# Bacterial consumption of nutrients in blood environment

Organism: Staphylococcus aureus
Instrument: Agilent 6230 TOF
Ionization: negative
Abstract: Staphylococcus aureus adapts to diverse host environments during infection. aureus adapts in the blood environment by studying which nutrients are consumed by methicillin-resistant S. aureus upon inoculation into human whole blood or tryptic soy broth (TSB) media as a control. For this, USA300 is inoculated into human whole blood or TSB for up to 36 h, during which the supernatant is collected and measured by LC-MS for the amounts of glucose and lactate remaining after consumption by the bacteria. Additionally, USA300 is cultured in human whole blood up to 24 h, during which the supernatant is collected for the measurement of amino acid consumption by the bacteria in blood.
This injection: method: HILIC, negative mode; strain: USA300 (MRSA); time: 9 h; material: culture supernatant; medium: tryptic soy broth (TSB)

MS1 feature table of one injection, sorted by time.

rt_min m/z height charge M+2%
16.01 237.956 6.6e3 - -
16.01 94.011 5.5e3 - -
16.02 314.924 6.5e3 - -
16.02 256.822 6.4e3 - -
16.06 357.025 6.8e3 - -
16.11 258.818 6.0e3 - -
16.12 236.963 1.2e4 - -
16.14 222.887 5.5e3 - -
16.17 414.971 8.1e3 - -
16.17 1021.622 7.9e3 - -
16.19 164.938 1.1e4 - -
16.27 154.892 8.4e3 - -
16.39 164.935 9.7e3 - -
16.46 348.927 6.9e3 - -
16.47 1021.634 7.4e3 - -
16.47 230.951 5.4e3 - -
16.49 111.872 8.5e3 - -
16.51 272.955 6.9e3 - -
16.52 212.843 5.5e3 - -
16.52 308.935 5.5e3 - -
16.54 237.953 8.5e3 - -
16.59 154.891 7.8e3 - -
16.66 90.132 1.2e4 - -
16.67 357.016 7.3e3 - -
16.71 298.900 5.6e3 - -
16.76 289.947 5.4e3 - -
16.81 270.800 6.5e3 - -
16.82 171.065 6.2e3 - -
16.87 1037.989 7.0e3 - -
16.91 90.139 1.1e4 - -
16.92 1022.778 5.5e3 - -
16.94 154.886 7.8e3 - -
17.04 348.925 6.7e3 - -
17.04 222.877 5.7e3 - -
17.12 164.933 7.7e3 - -
17.14 265.855 6.0e3 - -
17.17 154.890 8.1e3 - -
17.19 1021.634 7.6e3 - -
17.26 240.956 8.6e3 - -
17.34 1021.613 7.9e3 - -
